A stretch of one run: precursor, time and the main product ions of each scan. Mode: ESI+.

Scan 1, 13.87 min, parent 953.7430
strong (>30%): 953.7435
medium (5-30%): 237.0803
weak (<5%): 950.1437 949.8160 529.4258 445.3371 311.3138 298.2985 297.2987 267.0358 226.9530 200.9531 193.0541 158.9665

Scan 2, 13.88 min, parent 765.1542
strong (>30%): 765.1558 355.0691
medium (5-30%): 357.0680 356.0705 341.0180 283.0499 282.0518 281.0518 268.9971 266.9995 224.0661 223.0648 207.0341
weak (<5%): 432.0819 431.0866 430.0904 429.0882 372.1042 371.1014 359.0643 358.0677 352.9127 343.0143 342.0184 299.0621 285.0089 284.0508 269.9968 268.0014 226.9513 225.0602 216.9418 209.0301 208.0347 200.9532 191.0014

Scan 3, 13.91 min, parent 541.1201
strong (>30%): 541.1207
medium (5-30%): 283.0494 282.0520 281.0513 147.0678
weak (<5%): 418.0344 417.0343 416.0362 415.0365 344.0152 343.0156 342.0180 341.0175 329.9633 328.9634 327.9662 326.9659 301.0605 300.0624 299.0620 285.0470 284.0497 265.0199 223.0820 223.0647 222.0857 221.0851 209.0304 208.0337 207.0332 200.9536 149.0650 148.0686

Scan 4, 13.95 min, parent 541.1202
strong (>30%): 541.1209
medium (5-30%): 283.0495 282.0522 281.0516
weak (<5%): 418.0345 417.0346 416.0363 415.0361 343.0156 342.0181 341.0187 329.9630 328.9639 327.9663 326.9660 301.0598 300.0622 299.0618 285.0476 284.0495 267.0151 266.0207 265.0199 223.0819 223.0645 222.0859 221.0848 208.0345 207.0337 149.0649 148.0686 147.0682

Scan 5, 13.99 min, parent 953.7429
strong (>30%): 953.7463
weak (<5%): 951.7261 950.8253 891.3643 697.6170 531.4352 445.3394 381.3938 311.3108 297.2957 277.1472 237.0807 226.9521 200.9549 193.0171 158.9662

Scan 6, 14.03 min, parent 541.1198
strong (>30%): 541.1203
medium (5-30%): 283.0494 282.0520 281.0518 147.0682
weak (<5%): 419.0330 418.0355 417.0336 416.0380 415.0379 343.0157 342.0175 341.0169 330.9595 329.9638 328.9652 327.9660 326.9665 301.0603 300.0633 299.0615 285.0490 284.0490 266.0205 265.0215 223.0861 223.0633 222.0859 221.0856 216.9393 209.0318 208.0333 207.0334 200.9537 149.0645 148.0688

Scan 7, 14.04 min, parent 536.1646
strong (>30%): 281.0513
medium (5-30%): 415.0364 341.0179 327.9665 326.9655 299.0615 283.0493 282.0518 221.0850 207.0335 147.0680
weak (<5%): 417.0343 416.0373 355.0715 344.9788 343.0154 342.0184 328.9639 324.9857 300.0623 284.0510 267.0015 266.0200 265.0203 248.9893 239.0957 223.0640 222.0865 209.0309 208.0352 200.9525 149.0653 149.0468 148.0690

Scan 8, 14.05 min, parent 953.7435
strong (>30%): 953.7445
weak (<5%): 950.8118 531.4308 530.4277 529.4287 431.2812 355.0725 315.3045 298.2970 297.2969 237.0798 226.9514 200.9544 193.0157 179.0019

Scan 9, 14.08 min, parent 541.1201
strong (>30%): 541.1205
medium (5-30%): 328.9631 283.0497 282.0516 281.0516 200.9529 147.0684
weak (<5%): 418.0361 417.0368 416.0354 415.0341 344.0186 343.0156 342.0183 341.0152 330.9615 327.9668 326.9652 324.9850 301.0601 300.0617 299.0613 285.0475 284.0492 265.0200 248.9867 224.0634 223.0664 222.0853 221.0851 216.9440 208.0316 207.0353 190.9436 149.0659 148.0693

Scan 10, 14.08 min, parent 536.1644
strong (>30%): 281.0515
medium (5-30%): 415.0371 341.0172 327.9667 326.9661 299.0623 283.0496 282.0518 265.0213 221.0851 207.0336 147.0678
weak (<5%): 418.0361 417.0353 416.0370 359.0263 356.0664 355.0689 344.9766 343.0175 342.0199 328.9636 324.9875 301.0572 300.0640 284.0496 267.0011 225.0439 223.0647 222.0843 208.0353 190.9441 149.0650 149.0476 148.0685

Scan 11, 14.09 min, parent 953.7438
strong (>30%): 953.7448
weak (<5%): 949.8185 530.4313 529.4281 267.0349 237.0790 226.9522 200.9535 158.9669

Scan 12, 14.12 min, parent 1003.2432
strong (>30%): 1003.2440 355.0700
medium (5-30%): 430.0890 429.0885 371.1012 357.0678 356.0708 343.0158 342.0184 341.0179 282.0524 281.0516 266.9996 223.0645
weak (<5%): 503.1069 446.1206 445.1192 432.0865 431.0866 416.0373 415.0369 373.0995 372.1019 359.0287 358.0680 344.0158 299.0620 297.0828 285.0102 283.0492 268.9974 267.9998 224.0655 221.0853 207.0332 147.0681

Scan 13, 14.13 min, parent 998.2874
strong (>30%): 355.0703 341.0182 281.0516
medium (5-30%): 430.0890 429.0885 372.1017 371.1013 357.0681 356.0709 343.0154 342.0182 282.0522 266.9997 223.0646 221.0852 207.0338
weak (<5%): 503.1060 446.1207 445.1196 432.0873 431.0868 416.0369 415.0366 373.0988 360.0296 359.0288 358.0682 344.0161 299.0622 297.0828 285.0102 283.0495 268.9970 267.9999 224.0653 147.0680

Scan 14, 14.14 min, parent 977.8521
strong (>30%): 977.8541
medium (5-30%): 938.8678 311.0994 281.0517 237.0794 226.9521 163.0630
weak (<5%): 937.8616 356.0690 355.0735 238.0808 221.0852 207.0344 200.9543 147.0694

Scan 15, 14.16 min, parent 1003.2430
strong (>30%): 1003.2438 355.0699 341.0180
medium (5-30%): 431.0863 430.0886 429.0889 371.1016 358.0683 357.0679 356.0705 343.0161 342.0183 283.0492 282.0522 281.0514 266.9995 223.0645 207.0334
weak (<5%): 445.1200 432.0869 417.0344 416.0375 415.0361 373.1004 372.1023 360.0296 359.0658 359.0282 299.0624 297.0827 285.0107 268.9982 267.9998 224.0652 221.0856 147.0680

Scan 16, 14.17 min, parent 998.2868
strong (>30%): 356.0707 355.0701 341.0180 281.0517
medium (5-30%): 430.0892 429.0888 372.1022 371.1016 357.0678 343.0161 342.0183 282.0520 266.9993 223.0643 221.0854 207.0335
weak (<5%): 503.1070 446.1204 445.1198 432.0883 431.0872 416.0369 415.0363 373.0987 360.0277 359.0290 358.0684 344.0146 299.0619 297.0824 285.0099 283.0495 268.9966 267.9993 224.0654 147.0680

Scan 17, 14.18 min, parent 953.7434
strong (>30%): 953.7447
weak (<5%): 530.4301 529.4258 311.3107 298.2984 297.2946 277.1453 267.0329 238.0802 237.0782 226.9512 200.9533

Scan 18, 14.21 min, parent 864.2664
strong (>30%): 355.0702 341.0183 281.0517 237.0803
medium (5-30%): 430.0896 429.0882 415.0369 371.1010 357.0686 356.0705 343.0160 342.0181 282.0525 266.9999 238.0808 223.0646 221.0856 207.0335 147.0681
weak (<5%): 431.0868 416.0370 373.0992 372.1026 359.0284 358.0680 311.0990 299.0625 297.0832 285.0106 283.0491 268.9973 267.9999 239.0782 208.0338 207.0699 163.0625

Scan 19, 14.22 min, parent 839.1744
strong (>30%): 839.1749 355.0699
medium (5-30%): 429.0877 371.1010 357.0675 356.0701 343.0154 342.0187 341.0175 282.0524 281.0517 266.9995 223.0646 207.0338
weak (<5%): 837.1953 432.0854 431.0866 430.0888 415.0358 373.0996 372.1019 361.0266 359.0283 358.0678 344.0164 300.0626 299.0616 297.0821 285.0111 284.0496 283.0491 268.9973 267.9987 224.0658 208.0332 147.0681

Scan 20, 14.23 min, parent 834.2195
strong (>30%): 355.0696 341.0179 281.0515
medium (5-30%): 430.0891 429.0879 371.1009 359.0286 357.0681 356.0703 343.0163 342.0182 299.0624 283.0493 282.0516 267.9994 266.9993 223.0642 207.0330 147.0680
weak (<5%): 445.1201 431.0863 415.0375 373.0986 372.1021 360.0279 358.0677 344.0144 297.0826 285.0093 268.9967 237.0801 225.0616 225.0444 224.0651 221.0844 208.0338

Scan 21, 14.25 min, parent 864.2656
strong (>30%): 355.0700 341.0179 281.0516 237.0800
medium (5-30%): 430.0899 429.0884 415.0364 371.1005 357.0679 356.0707 343.0159 342.0182 283.0492 282.0521 267.9995 266.9995 238.0811 223.0641 221.0854 207.0336 147.0680
weak (<5%): 431.0880 416.0363 373.0984 372.1008 359.0283 358.0667 311.0980 299.0629 297.0820 285.0104 268.9980 239.0778 224.0657 207.0698 163.0624

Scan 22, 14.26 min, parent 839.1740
strong (>30%): 839.1743 355.0696
medium (5-30%): 429.0884 371.1005 357.0674 356.0700 343.0158 342.0175 341.0179 282.0518 281.0515 266.9989 223.0643 207.0333
weak (<5%): 432.0883 431.0865 430.0887 373.0990 372.1005 360.0276 359.0637 359.0279 358.0685 344.0164 299.0611 298.0839 297.0824 285.0086 283.0495 268.9969 267.9993 225.0618 225.0440 224.0643 208.0328 147.0675

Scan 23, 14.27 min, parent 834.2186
strong (>30%): 356.0707 355.0699 341.0177 281.0515
medium (5-30%): 430.0894 429.0885 371.1010 357.0674 343.0163 342.0182 283.0488 282.0526 268.0001 266.9997 223.0648 207.0330
weak (<5%): 445.1209 431.0873 415.0377 373.0978 372.1021 359.0296 358.0677 344.0146 299.0612 298.0827 297.0822 285.0106 268.9961 237.0790 225.0592 225.0445 224.0656 221.0863 208.0343 147.0677

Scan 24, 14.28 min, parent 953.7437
strong (>30%): 953.7451
weak (<5%): 951.8246 950.8246 697.6135 478.8780 445.3380 355.0726 311.3118 297.2953 238.0800 237.0807 200.9520 193.0542 158.9646

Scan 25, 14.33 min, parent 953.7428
strong (>30%): 953.7454
weak (<5%): 951.7269 950.8232 546.8652 529.4291 478.8826 431.2853 381.3870 356.0716 355.0699 297.2972 281.0534 237.0807 226.9517 207.0352 200.9533 158.9662

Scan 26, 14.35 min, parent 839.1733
strong (>30%): 839.1744 355.0693
medium (5-30%): 358.0681 357.0680 356.0705 343.0152 342.0201 341.0171 283.0486 282.0529 281.0514 266.9992 223.0643 207.0336
weak (<5%): 837.1968 431.0858 430.0905 429.0885 374.1000 372.1001 371.1022 359.0264 301.0634 299.0598 297.0832 285.0085 284.0479 268.9960 268.0003 226.9514 225.0617 225.0442 224.0647 209.0322 208.0330 147.0687

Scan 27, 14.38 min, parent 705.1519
strong (>30%): 705.1531 238.0805 237.0801
medium (5-30%): 311.0975 240.0795 239.0783 207.0694
weak (<5%): 478.8796 436.8893 429.0871 368.9039 355.0686 343.0165 342.0168 341.0158 313.0957 312.1006 310.9280 281.0514 209.0656 208.0727 174.9529

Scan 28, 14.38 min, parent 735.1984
strong (>30%): 735.1997 237.0799
medium (5-30%): 326.9170 312.0989 239.0778 238.0806 207.0690
weak (<5%): 462.8879 394.9017 311.0967 282.0525 281.0532 241.0707 207.0330 205.0537 190.9425 163.0625

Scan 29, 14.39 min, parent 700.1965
strong (>30%): 237.0800
medium (5-30%): 311.0988 239.0780 238.0812 207.0704
weak (<5%): 436.8932 430.0890 429.0865 355.0705 341.0187 313.0963 312.0990 281.0520 223.0657 208.0704 207.0325 205.0545 163.0620

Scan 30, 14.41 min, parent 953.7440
strong (>30%): 953.7449
weak (<5%): 951.8735 548.4354 531.4305 530.4291 529.4272 520.3155 446.3296 445.3347 355.0682 311.3134 298.2992 297.2977 277.1464 237.0780 226.9522 200.9525 193.0532 179.0017 158.9677

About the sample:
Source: Streptomyces
Instrument: Bruker maXis ESI Quadrupole TOF
Preparation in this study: Strains grown on YPM agar up to 14 days; agar cores extracted with MeOH, SPE (Evolute ABN), C18 UPLC with water/MeOH 0.1% formic acid gradient, Bruker maXis Q-TOF positive ESI, m/z 150-1550.
Run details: material: agar culture extract; medium: YPM agar; extract: methanol, solid phase extraction
